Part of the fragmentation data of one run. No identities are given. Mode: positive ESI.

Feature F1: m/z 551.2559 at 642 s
549.338(868);
549.274(894);
548.855(710);
503.238(631);
488.779(605);
481.258(999);
463.293(657);
417.880(618);
345.087(710);
280.892(605);
261.092(723);
166.084(723);
153.054(605);
133.083(631)

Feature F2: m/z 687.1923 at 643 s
685.436(308);
684.436(422);
683.429(503);
644.295(254);
643.286(715);
642.271(609);
611.267(210);
559.272(202);
543.225(272);
542.226(921);
528.207(316);
527.202(999);
510.193(210);
509.193(295)

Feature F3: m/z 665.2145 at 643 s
663.413(160);
621.299(154);
620.291(237);
619.288(596);
587.262(223);
578.287(149);
560.270(610);
559.270(999);
549.286(192);
531.235(154);
503.253(176);
472.215(145);
311.294(151);
226.948(278)

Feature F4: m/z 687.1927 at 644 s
685.435(553);
684.440(358);
683.435(657);
643.284(773);
642.278(999);
641.273(459);
559.268(261);
543.232(578);
542.223(493);
541.223(384);
528.205(302);
527.201(852);
441.298(273);
271.078(264)

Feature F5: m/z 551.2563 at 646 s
549.355(489);
548.359(489);
543.888(579);
503.243(460);
485.262(449);
481.268(999);
311.936(439);
299.351(569);
281.934(539);
281.166(569);
262.251(609);
233.915(529);
226.951(519);
130.160(460)

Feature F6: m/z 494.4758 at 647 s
492.549(782);
492.434(337);
491.242(319);
424.222(283);
397.263(313);
358.948(313);
353.273(800);
315.079(301);
286.278(295);
227.137(355);
226.952(999);
203.059(325);
171.063(307);
166.090(325)

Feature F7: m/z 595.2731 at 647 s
593.377(398);
543.504(355);
470.289(340);
430.916(384);
421.272(384);
317.220(427);
294.927(398);
252.876(362);
240.273(427);
232.206(427);
226.951(999);
184.885(340);
171.063(434);
165.094(391)

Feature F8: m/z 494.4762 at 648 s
492.800(349);
492.545(731);
492.332(550);
489.806(295);
455.315(308);
294.930(308);
270.323(302);
268.299(295);
242.288(550);
240.270(308);
232.130(409);
227.132(650);
226.953(999);
165.091(718)

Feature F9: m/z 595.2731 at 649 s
593.440(743);
550.508(534);
525.289(906);
442.215(557);
420.402(511);
392.934(511);
391.902(534);
238.905(604);
226.951(615);
206.133(581);
186.892(523);
184.885(557);
173.077(999);
117.094(557)

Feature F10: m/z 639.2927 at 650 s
637.302(902);
607.848(646);
569.313(962);
476.301(597);
385.157(694);
364.959(743);
362.925(938);
324.185(621);
305.156(694);
274.058(609);
232.973(597);
226.948(999);
185.130(597);
129.987(646)

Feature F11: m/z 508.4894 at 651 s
443.328(181);
443.299(198);
442.295(342);
441.296(999);
437.896(202);
437.239(219);
421.218(178);
370.876(185);
354.267(171);
327.260(174);
260.139(202);
229.030(185);
226.957(195);
122.094(212)

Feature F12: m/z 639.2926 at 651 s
637.302(966);
624.528(560);
567.472(571);
506.318(900);
503.084(659);
436.938(538);
415.104(549);
389.238(571);
243.942(790);
228.021(999);
222.070(527);
181.210(527);
173.151(571);
115.115(670)

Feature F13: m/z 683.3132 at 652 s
681.380(802);
681.328(999);
613.343(374);
600.243(368);
595.277(460);
593.295(677);
576.299(388);
535.201(447);
493.304(361);
311.954(414);
309.986(342);
198.971(342);
152.079(348);
107.102(355)

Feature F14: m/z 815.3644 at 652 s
811.685(324);
583.890(359);
430.924(450);
410.269(331);
381.271(366);
359.329(366);
320.856(387);
301.214(345);
273.236(352);
240.051(310);
226.951(999);
218.041(422);
158.961(500);
119.077(324)

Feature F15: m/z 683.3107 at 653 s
681.467(693);
613.336(919);
611.480(666);
577.260(666);
545.404(679);
506.316(693);
408.961(813);
402.229(759);
323.152(813);
255.188(746);
239.817(746);
233.113(719);
228.021(999);
109.084(732)

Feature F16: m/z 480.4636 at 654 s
478.562(54);
478.310(117);
477.359(54);
477.300(160);
477.203(54);
443.309(66);
442.298(649);
441.298(999);
268.905(52);
256.309(86);
242.280(59);
206.042(307);
149.027(72);
126.030(59)

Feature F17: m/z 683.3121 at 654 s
681.446(564);
681.390(752);
613.353(555);
593.264(538);
564.282(427);
421.260(504);
374.201(444);
373.205(478);
279.874(436);
266.954(418);
239.130(470);
226.948(999);
195.097(453);
131.070(470)

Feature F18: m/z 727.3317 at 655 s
723.492(648);
686.436(540);
685.435(999);
660.473(450);
647.480(576);
641.373(441);
606.878(450);
527.317(450);
522.826(441);
430.909(765);
362.921(819);
337.018(477);
320.864(513);
238.912(441)

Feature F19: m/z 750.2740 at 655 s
748.524(84);
747.494(82);
746.847(94);
712.384(233);
711.380(953);
710.382(599);
709.378(999);
695.367(108);
687.502(102);
513.725(94);
471.122(102);
303.203(87);
226.948(166);
158.960(84)

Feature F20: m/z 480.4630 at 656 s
478.448(76);
478.303(64);
477.301(64);
464.508(52);
442.296(340);
441.294(999);
373.193(60);
300.927(43);
275.171(44);
256.303(60);
254.278(56);
243.938(41);
206.040(96);
184.060(43)

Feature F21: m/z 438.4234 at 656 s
435.740(422);
435.427(311);
435.297(411);
410.220(533);
378.315(500);
377.275(422);
371.172(999);
369.191(400);
367.064(466);
347.160(411);
315.100(388);
264.065(510);
236.225(455);
232.973(455)

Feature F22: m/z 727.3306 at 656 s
725.463(683);
724.670(598);
724.459(555);
692.999(469);
685.433(999);
671.200(487);
658.589(401);
642.365(401);
544.896(469);
452.162(410);
431.411(478);
356.122(401);
289.190(478);
226.944(708)

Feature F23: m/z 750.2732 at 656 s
746.538(135);
712.383(324);
711.379(531);
710.380(693);
709.378(999);
684.422(119);
683.425(123);
623.468(107);
441.301(107);
373.201(111);
333.960(96);
330.247(107);
256.963(94);
165.088(101)

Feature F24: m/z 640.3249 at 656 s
638.674(620);
638.616(395);
638.407(519);
637.426(511);
637.372(457);
599.366(457);
441.306(643);
351.955(511);
284.266(744);
283.257(999);
241.193(442);
236.932(403);
226.946(465);
221.063(480)

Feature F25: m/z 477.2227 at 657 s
475.111(999);
474.819(902);
464.515(610);
407.022(597);
368.335(610);
338.154(638);
293.169(597);
284.315(652);
256.304(610);
206.158(624);
195.119(624);
133.089(708);
130.151(597);
113.134(666)

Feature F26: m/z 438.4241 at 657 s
435.318(721);
407.288(680);
406.706(708);
395.999(652);
385.197(680);
362.690(874);
358.941(721);
352.165(721);
340.196(777);
336.251(999);
306.900(666);
300.960(749);
297.139(791);
245.068(708)

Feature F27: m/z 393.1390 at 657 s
390.258(999);
378.335(795);
376.167(962);
369.753(666);
327.155(666);
325.161(740);
325.053(758);
309.111(740);
285.934(758);
259.125(888);
236.904(925);
227.941(666);
158.969(740);
129.985(851)

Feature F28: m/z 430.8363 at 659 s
429.315(141);
429.233(56);
429.169(45);
428.321(49);
428.248(50);
415.249(76);
311.295(68);
227.953(42);
226.950(999);
158.962(100);
149.021(94);
135.001(50);
90.977(42)

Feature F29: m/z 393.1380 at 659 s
391.204(407);
391.167(514);
390.256(999);
390.183(485);
361.175(446);
360.212(524);
312.007(436);
266.015(407);
226.944(737);
189.085(495);
165.160(407);
158.966(417);
149.027(456);
95.101(475)

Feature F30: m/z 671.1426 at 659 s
669.470(999);
669.415(395);
668.617(270);
667.394(258);
653.255(850);
621.227(306);
595.227(290);
594.239(262);
593.228(475);
511.171(302);
362.919(290);
357.202(399);
226.951(778);
158.960(254)

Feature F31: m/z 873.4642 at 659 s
871.559(99);
870.717(104);
619.291(198);
592.275(96);
457.263(111);
456.315(289);
456.273(108);
455.311(455);
442.294(212);
441.295(999);
439.503(100);
438.503(175);
430.918(99);
226.951(225)

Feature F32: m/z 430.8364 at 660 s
429.314(258);
429.286(105);
429.279(215);
428.367(112);
428.276(127);
396.235(80);
362.920(102);
320.868(91);
257.171(80);
227.950(82);
226.949(999);
158.963(271);
150.126(82);
137.061(88)

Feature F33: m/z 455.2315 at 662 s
453.351(675);
453.297(999);
453.221(648);
413.265(608);
387.190(594);
371.173(594);
368.143(797);
320.862(675);
315.114(635);
288.223(621);
249.058(702);
226.950(770);
184.893(783);
175.017(878)

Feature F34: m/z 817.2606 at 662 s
815.604(91);
815.508(459);
815.402(999);
813.491(87);
630.442(101);
561.157(152);
506.144(114);
505.133(360);
503.141(270);
331.071(87);
318.170(98);
226.954(114);
162.945(86);
135.001(148)

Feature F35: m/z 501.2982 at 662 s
501.297(138);
498.545(100);
498.309(106);
458.357(104);
437.234(144);
399.248(98);
319.128(100);
294.934(106);
289.132(112);
227.949(170);
226.951(999);
186.897(104);
175.018(112);
158.962(278)

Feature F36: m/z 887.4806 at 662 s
883.544(106);
562.176(125);
513.106(117);
472.897(106);
469.287(134);
457.311(194);
456.318(209);
455.372(102);
455.312(999);
447.899(116);
441.293(121);
308.065(106);
294.940(186);
226.952(339)

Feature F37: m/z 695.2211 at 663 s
693.478(186);
693.332(154);
693.241(999);
676.231(168);
636.267(134);
617.259(122);
598.251(162);
594.277(376);
593.273(889);
575.254(168);
560.497(136);
549.281(250);
503.234(348);
357.199(140)

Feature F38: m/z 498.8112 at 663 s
497.270(132);
496.542(576);
496.431(99);
495.565(134);
458.942(106);
457.319(115);
456.312(294);
455.311(999);
362.922(254);
304.798(111);
294.933(169);
226.952(847);
158.963(236);
80.113(102)

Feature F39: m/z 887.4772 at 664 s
816.527(58);
815.494(68);
562.178(57);
551.283(52);
461.317(52);
457.313(125);
456.311(335);
455.311(999);
438.522(57);
362.926(58);
309.040(53);
265.963(90);
226.950(90);
158.963(103)

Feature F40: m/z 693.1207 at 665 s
691.457(666);
691.376(413);
675.240(432);
657.257(419);
633.214(999);
617.288(413);
598.264(518);
597.253(419);
593.279(647);
575.258(691);
561.498(401);
549.295(382);
345.345(419);
90.980(401)

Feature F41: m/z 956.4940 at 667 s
954.687(60);
871.567(62);
870.552(104);
869.560(171);
591.258(223);
559.224(118);
531.239(64);
524.605(167);
523.597(580);
522.595(999);
482.521(78);
480.515(116);
294.937(61);
226.950(106)

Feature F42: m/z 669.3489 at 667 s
667.550(216);
667.399(999);
666.442(238);
665.463(234);
653.242(375);
431.908(256);
430.912(238);
401.931(447);
362.926(487);
311.290(458);
252.869(310);
227.952(234);
226.948(840);
158.961(227)

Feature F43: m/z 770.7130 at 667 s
768.519(166);
767.517(169);
702.855(312);
647.852(141);
638.969(158);
634.873(777);
498.899(329);
489.161(166);
362.925(692);
342.876(138);
247.207(149);
227.956(141);
226.950(999);
158.960(236)

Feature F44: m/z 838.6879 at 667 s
808.058(79);
770.844(90);
761.562(83);
704.733(91);
702.860(238);
634.865(79);
585.552(94);
567.875(110);
566.887(356);
525.306(79);
430.913(135);
362.920(182);
226.951(999);
158.964(160)

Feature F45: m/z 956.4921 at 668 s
953.670(109);
869.560(121);
607.655(105);
592.260(174);
591.256(305);
525.398(110);
523.599(439);
522.596(999);
480.544(105);
456.160(88);
362.922(127);
327.003(88);
252.875(88);
226.948(100)

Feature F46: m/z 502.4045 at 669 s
500.509(670);
500.361(335);
500.287(496);
499.518(348);
468.296(380);
457.277(728);
438.227(554);
437.245(419);
354.239(554);
320.858(773);
301.175(348);
228.950(380);
227.953(354);
226.952(999)

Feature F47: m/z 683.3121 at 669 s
679.463(724);
615.363(675);
548.282(662);
547.397(587);
495.260(937);
430.918(675);
357.208(675);
331.165(649);
315.152(687);
311.284(637);
226.952(999);
150.063(624);
147.080(562);
135.121(587)

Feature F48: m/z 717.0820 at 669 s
715.421(328);
715.208(999);
699.198(368);
698.207(323);
697.193(525);
668.179(257);
667.169(525);
666.178(277);
665.167(308);
640.188(297);
639.170(739);
638.182(280);
637.177(742);
226.950(465)

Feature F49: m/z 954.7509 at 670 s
952.549(114);
871.559(173);
870.561(154);
869.553(266);
592.263(171);
591.255(421);
559.224(142);
536.605(100);
531.245(132);
524.593(129);
523.593(468);
522.592(999);
455.317(119);
226.947(260)

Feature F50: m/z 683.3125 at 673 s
681.531(811);
681.407(487);
679.509(401);
679.459(504);
670.583(418);
613.333(469);
612.478(640);
499.244(452);
473.349(410);
395.334(401);
298.912(401);
253.158(435);
247.060(435);
226.948(999)

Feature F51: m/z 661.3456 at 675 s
659.542(503);
658.378(477);
657.360(378);
647.551(354);
582.939(329);
576.419(322);
404.917(329);
349.198(999);
341.221(385);
272.185(347);
252.870(477);
232.212(322);
226.946(434);
134.016(434)

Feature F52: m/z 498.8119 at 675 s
496.544(257);
496.304(89);
495.831(90);
495.570(233);
457.329(100);
455.307(297);
430.904(125);
362.925(271);
294.942(224);
254.284(84);
227.950(148);
226.950(999);
184.888(166);
158.960(137)

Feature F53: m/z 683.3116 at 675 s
681.417(985);
681.326(718);
680.998(788);
664.445(844);
614.340(788);
613.335(746);
584.222(718);
397.244(802);
396.217(746);
323.216(760);
313.084(746);
253.069(690);
226.953(999);
137.057(732)

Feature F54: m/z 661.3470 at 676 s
659.473(136);
659.307(112);
524.815(154);
430.910(207);
406.234(110);
405.222(266);
381.127(114);
350.204(201);
349.196(999);
314.276(154);
305.188(124);
244.178(114);
226.951(154);
199.158(146)

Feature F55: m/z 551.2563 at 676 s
549.606(500);
549.359(999);
549.240(329);
497.279(398);
481.259(929);
464.512(367);
385.177(310);
379.195(284);
344.988(291);
290.987(322);
282.314(481);
256.079(291);
199.095(348);
158.964(373)

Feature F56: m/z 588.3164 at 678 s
585.483(246);
455.303(233);
386.201(150);
315.217(182);
311.224(144);
310.121(670);
265.086(172);
264.082(999);
252.876(204);
239.121(156);
197.073(150);
195.117(150);
192.135(166);
108.081(195)

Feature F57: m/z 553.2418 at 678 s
551.355(891);
550.624(310);
550.433(81);
500.283(103);
499.291(99);
498.281(422);
497.279(999);
481.261(74);
466.250(125);
465.256(72);
443.228(78);
441.212(81);
372.225(77);
271.281(75)

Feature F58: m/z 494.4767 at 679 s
492.301(491);
491.525(310);
491.292(608);
479.568(362);
455.314(999);
453.491(351);
452.797(321);
452.483(859);
424.237(292);
242.283(532);
228.244(292);
226.949(485);
158.968(292);
155.142(292)

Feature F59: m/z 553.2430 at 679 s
551.623(164);
551.353(999);
550.624(239);
498.282(199);
497.274(738);
425.209(73);
282.314(102);
272.200(73);
272.155(73);
254.278(87);
250.181(73);
244.262(70);
227.959(78);
199.089(73)

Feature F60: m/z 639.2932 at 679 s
637.446(862);
637.402(921);
559.272(578);
505.701(666);
456.556(598);
375.194(500);
367.194(490);
325.215(529);
283.267(823);
261.150(500);
226.957(676);
199.094(999);
174.084(519);
130.164(598)

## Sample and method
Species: Cyanobacteria
MS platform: maXis
Preparation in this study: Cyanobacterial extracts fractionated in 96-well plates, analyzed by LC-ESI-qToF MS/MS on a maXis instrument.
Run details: method: LC-ESI-qToF MS/MS, maXis
Project: Cyanobacteria
